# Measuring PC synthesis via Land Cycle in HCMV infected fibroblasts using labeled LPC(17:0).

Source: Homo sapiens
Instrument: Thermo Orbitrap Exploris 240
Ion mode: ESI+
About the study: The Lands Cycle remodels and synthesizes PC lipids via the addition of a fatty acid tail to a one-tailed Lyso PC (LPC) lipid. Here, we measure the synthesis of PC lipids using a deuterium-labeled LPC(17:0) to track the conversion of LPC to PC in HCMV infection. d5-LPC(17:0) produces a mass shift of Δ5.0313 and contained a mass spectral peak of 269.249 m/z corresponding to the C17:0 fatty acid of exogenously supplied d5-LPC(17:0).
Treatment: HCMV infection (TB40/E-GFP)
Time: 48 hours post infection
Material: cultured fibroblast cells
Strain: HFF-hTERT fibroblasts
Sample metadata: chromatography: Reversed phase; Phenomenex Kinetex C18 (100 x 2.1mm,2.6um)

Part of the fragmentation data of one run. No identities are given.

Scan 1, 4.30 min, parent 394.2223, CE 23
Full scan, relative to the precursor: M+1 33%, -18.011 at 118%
1. m=107.045 h=100
2. m=201.847 h=82
3. m=297.333 h=83
4. m=338.060 h=81
5. m=390.889 h=80

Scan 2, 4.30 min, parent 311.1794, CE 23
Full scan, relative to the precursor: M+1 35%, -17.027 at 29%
1. m=71.901 h=94
2. m=75.057 h=94
3. m=89.937 h=96
4. m=91.054 h=100
5. m=164.154 h=81
6. m=173.126 h=82

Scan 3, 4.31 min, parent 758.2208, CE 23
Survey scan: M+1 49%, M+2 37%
1. m=80.948 h=5
2. m=121.133 h=5
3. m=149.038 h=6
4. m=149.045 h=12
5. m=167.055 h=8
6. m=202.089 h=10
7. m=221.085 h=18
8. m=225.043 h=11
9. m=228.963 h=7
10. m=239.095 h=17
11. m=281.051 h=34
12. m=295.103 h=11
13. m=299.062 h=100
14. m=299.082 h=7
15. m=324.797 h=6
16. m=341.019 h=16
17. m=355.070 h=53
18. m=359.029 h=46
19. m=369.123 h=5
20. m=415.036 h=45
21. m=416.326 h=5
22. m=429.088 h=65
23. m=503.108 h=62
24. m=613.912 h=5
25. m=626.533 h=5
26. m=687.054 h=6
27. m=758.223 h=8

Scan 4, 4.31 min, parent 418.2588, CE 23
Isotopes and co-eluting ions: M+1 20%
1. m=78.032 h=79
2. m=107.889 h=87
3. m=133.871 h=95
4. m=228.968 h=100
5. m=284.020 h=71

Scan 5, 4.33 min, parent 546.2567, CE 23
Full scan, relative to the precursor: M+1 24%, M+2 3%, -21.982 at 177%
1. m=167.979 h=2
2. m=184.073 h=26
3. m=185.077 h=3
4. m=185.989 h=1
5. m=186.078 h=2
6. m=207.998 h=1
7. m=228.965 h=1
8. m=472.208 h=2
9. m=485.204 h=3
10. m=503.214 h=1
11. m=528.344 h=1
12. m=529.373 h=1
13. m=546.256 h=100

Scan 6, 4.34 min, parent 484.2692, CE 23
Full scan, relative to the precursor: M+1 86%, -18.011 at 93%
1. m=71.889 h=10
2. m=177.219 h=9
3. m=228.968 h=15
4. m=332.243 h=8
5. m=467.357 h=14
6. m=484.275 h=100

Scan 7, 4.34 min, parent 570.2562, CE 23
1. m=184.073 h=100
2. m=228.970 h=4
3. m=371.225 h=4
4. m=509.201 h=3
5. m=552.341 h=4
6. m=570.256 h=68

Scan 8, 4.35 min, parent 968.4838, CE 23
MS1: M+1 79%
1. m=225.112 h=100
2. m=242.212 h=10
3. m=318.830 h=9
4. m=320.372 h=9
5. m=355.953 h=11
6. m=395.207 h=56
7. m=467.228 h=39
8. m=549.065 h=9
9. m=566.546 h=9
10. m=637.326 h=9
11. m=709.342 h=12
12. m=771.469 h=8
13. m=879.437 h=11

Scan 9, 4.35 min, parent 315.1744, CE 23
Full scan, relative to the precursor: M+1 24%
1. m=135.098 h=86
2. m=150.866 h=93
3. m=181.823 h=83
4. m=207.218 h=98
5. m=228.961 h=100

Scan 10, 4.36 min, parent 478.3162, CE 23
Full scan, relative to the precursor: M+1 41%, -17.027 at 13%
1. m=61.971 h=100
2. m=383.015 h=90
3. m=425.402 h=83

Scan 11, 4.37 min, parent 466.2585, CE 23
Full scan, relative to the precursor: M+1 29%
1. m=63.079 h=79
2. m=128.141 h=100
3. m=141.830 h=76
4. m=228.967 h=87
5. m=361.176 h=80

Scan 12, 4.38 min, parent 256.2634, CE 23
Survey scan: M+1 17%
1. m=256.263 h=100
